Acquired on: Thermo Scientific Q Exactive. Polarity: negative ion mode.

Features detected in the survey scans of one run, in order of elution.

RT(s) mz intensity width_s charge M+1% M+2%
136 481.390 5.7e5 3 - - -
136 626.271 5.2e5 5 - - -
136 785.498 4.1e5 4 - - -
136 467.302 3.9e5 3 - - -
136 135.971 3.2e5 4 - - -
136 421.333 3.1e5 3 - - -
136 379.322 3.1e5 2 - - -
136 411.239 3.0e5 5 - - -
136 609.489 1.4e6 4 1 42 -
136 382.342 1.3e6 5 - - -
136 303.030 1.1e6 4 1 27 -
136 327.042 9.7e5 3 - - -
136 288.609 7.0e5 2 - - -
136 635.505 6.8e5 3 1 48 -
136 281.104 6.2e5 2 - - -
136 287.106 5.8e5 5 - - -
136 459.345 5.5e5 5 - - -
136 592.540 4.7e5 2 - - -
136 594.554 4.5e5 2 - - -
136 378.301 3.8e5 3 - - -
136 323.114 3.7e5 4 - - -
136 525.416 3.0e5 7 - - -
137 467.374 1.6e6 6 - - -
137 613.521 1.4e6 4 1 51 -
137 367.322 5.7e5 5 - - -
137 314.975 4.5e5 4 - - -
137 523.400 4.2e5 6 - - -
137 452.347 1.9e5 3 - - -
137 399.221 1.1e6 5 1 37 -
137 315.233 6.6e5 5 - - -
137 615.536 6.1e5 2 - - -
137 73.250 4.4e5 3 - - -
137 385.236 4.0e5 4 - - -
137 286.604 1.5e6 5 - - -
137 303.438 1.1e6 4 - - -
137 389.182 8.8e5 4 - - -
137 283.632 7.7e5 5 - - -
137 593.551 7.2e5 3 - - -
137 581.551 6.4e5 3 - - -
137 297.063 6.1e5 2 - - -
137 369.119 5.4e5 2 - - -
137 325.202 4.6e5 8 - - -
137 375.312 4.1e5 4 - - -
137 230.013 3.8e5 3 - - -
137 261.632 3.1e5 2 - - -
137 357.193 2.8e5 7 - - -
138 279.379 1.4e6 2 - - -
138 208.976 7.5e5 4 - - -
138 455.375 6.0e5 4 - - -
138 509.348 4.8e5 3 - - -
138 203.002 4.7e5 2 - - -
138 395.281 4.5e5 2 - - -
138 98.949 4.4e5 2 - - -
138 481.282 3.9e5 1 - - -
138 152.986 2.5e5 3 - - -
138 211.028 2.4e5 2 - - -
138 194.906 1.5e6 3 - - -
138 265.148 1.1e6 4 - - -
138 451.343 9.5e5 7 - - -
138 319.241 9.1e5 4 - - -
138 282.898 7.4e5 5 - - -
138 379.286 6.7e5 5 - - -
138 383.135 6.3e5 4 - - -
138 421.227 6.2e5 4 - - -
138 515.305 5.6e5 4 - - -
138 539.395 5.4e5 4 - - -
138 468.378 5.3e5 5 - - -
138 168.066 5.2e5 3 - - -
138 315.073 5.1e5 2 - - -
138 483.405 4.9e5 2 - - -
138 150.056 2.3e5 2 - - -
138 483.170 2.0e5 2 - - -
138 589.519 1.3e6 4 1 47 -
138 96.960 6.7e5 3 - - -
138 273.062 5.6e5 9 - - -
138 437.327 5.4e5 5 - - -
138 525.380 4.2e5 13 - - -
138 171.012 2.2e5 3 - - -
138 257.067 1.2e6 11 - - -
138 562.492 1.1e6 4 - - -
138 591.536 8.3e5 5 - - -
138 112.972 7.3e5 2 - - -
138 345.119 5.3e5 7 - - -
138 289.618 5.2e5 4 - - -
138 309.097 4.3e5 3 - - -
138 201.077 3.6e5 3 - - -
138 95.952 2.4e5 3 - - -
139 403.197 1.3e6 6 - - -
139 439.343 9.1e5 6 - - -
139 467.338 8.8e5 6 - - -
139 284.080 6.0e5 2 - - -
139 327.424 5.2e5 2 - - -
139 250.027 4.4e5 3 - - -
139 255.993 2.6e5 3 - - -
139 231.051 9.1e5 5 - - -
139 328.163 8.7e5 7 - - -
139 323.113 6.1e5 5 - - -
139 225.113 5.6e5 3 - - -
139 443.229 5.0e5 3 - - -
139 337.275 4.9e5 6 - - -
139 304.408 4.9e5 1 - - -
139 249.186 4.9e5 4 - - -
139 801.491 3.3e5 4 - - -
139 121.031 3.0e5 15 - - -
139 411.202 2.4e5 2 - - -
139 254.623 1.6e6 5 - - -
139 427.344 1.2e6 5 - - -
139 375.221 1.0e6 6 - - -
139 553.520 1.0e6 2 - - -
139 377.236 8.2e5 6 - - -
139 284.453 7.5e5 2 - - -
139 481.353 7.1e5 5 - - -
139 469.354 6.0e5 7 - - -
139 275.046 6.0e5 4 - - -
139 467.302 5.9e5 6 - - -
139 353.124 5.8e5 4 - - -
139 182.046 5.1e5 3 - - -
139 509.385 4.8e5 4 - - -
139 334.188 4.2e5 2 - - -
139 915.600 4.2e5 5 - - -
139 480.280 4.1e5 3 - - -
139 441.177 2.4e5 5 - - -
139 401.218 2.2e5 4 - - -
140 413.328 1.0e6 5 - - -
140 286.210 8.3e5 6 - - -
140 446.328 6.5e5 5 - - -
140 293.249 6.4e5 5 - - -
140 243.051 5.4e5 6 - - -
140 255.631 5.3e5 5 - - -
140 199.025 5.3e5 4 - - -
140 239.202 5.2e5 3 - - -
140 457.317 2.4e5 2 - - -
140 167.071 2.0e5 4 - - -
140 453.359 6.5e5 11 - - -
140 284.085 6.5e5 2 - - -
140 317.250 6.4e5 5 - - -
140 242.076 5.8e5 4 - - -
140 348.203 5.6e5 4 - - -
140 303.032 5.1e5 2 - - -
140 525.488 5.0e5 3 - - -
140 471.260 3.9e5 3 - - -
140 395.244 1.1e6 13 - - -
140 919.563 9.9e5 4 1 54 -
140 423.312 7.3e5 6 - - -
140 249.150 5.6e5 4 - - -
140 328.664 4.2e5 2 - - -
140 892.534 4.0e5 4 - - -
140 376.198 3.7e5 2 - - -
141 201.150 9.9e5 5 - - -
141 357.119 7.7e5 4 - - -
141 355.103 5.4e5 2 - - -
141 344.231 5.0e5 4 - - -
141 396.320 4.9e5 7 - - -
141 331.104 4.3e5 8 - - -
141 367.140 4.1e5 7 - - -
141 309.171 1.2e6 7 - - -
141 397.332 1.1e6 5 - - -
141 242.220 9.7e5 5 - - -
141 337.239 9.5e5 7 - - -
141 341.306 8.5e5 5 - - -
141 301.239 6.6e5 5 - - -
141 293.139 6.1e5 6 - - -
141 384.312 5.6e5 2 - - -
141 251.201 5.5e5 5 - - -
141 495.333 4.6e5 8 - - -
141 397.151 4.4e5 2 - - -
141 411.167 4.0e5 4 - - -
141 280.085 3.8e5 1 - - -
141 187.098 3.8e5 7 - - -
141 411.312 9.4e5 9 - - -
141 439.307 8.8e5 8 - - -
141 341.170 8.8e5 6 2 44 -
141 441.358 8.2e5 5 - - -
141 453.395 6.5e5 5 - - -
141 166.051 6.4e5 5 - - -
141 300.205 6.0e5 3 - - -
141 277.182 5.2e5 4 - - -
141 163.040 4.9e5 4 - - -
141 481.317 4.9e5 11 - - -
141 446.276 4.7e5 3 - - -
141 437.291 4.7e5 7 - - -
141 465.322 4.7e5 8 - - -
141 365.234 4.7e5 7 - - -
141 581.515 4.4e5 3 - - -
141 227.056 1.5e6 5 - - -
141 395.281 7.6e5 5 - - -
141 279.411 5.8e5 2 - - -
141 296.111 5.5e5 3 - - -
141 398.300 4.9e5 4 - - -
141 915.530 3.2e5 2 - - -
142 891.531 9.1e5 4 - - -
142 411.275 6.7e5 12 - - -
142 453.322 5.6e5 10 - - -
142 273.207 4.7e5 5 - - -
142 146.908 4.5e5 9 - - -
142 314.206 4.4e5 6 - - -
142 295.082 3.7e5 8 - - -
142 187.061 3.5e5 5 - - -
142 279.387 6.6e5 3 - - -
142 368.253 6.1e5 5 - - -
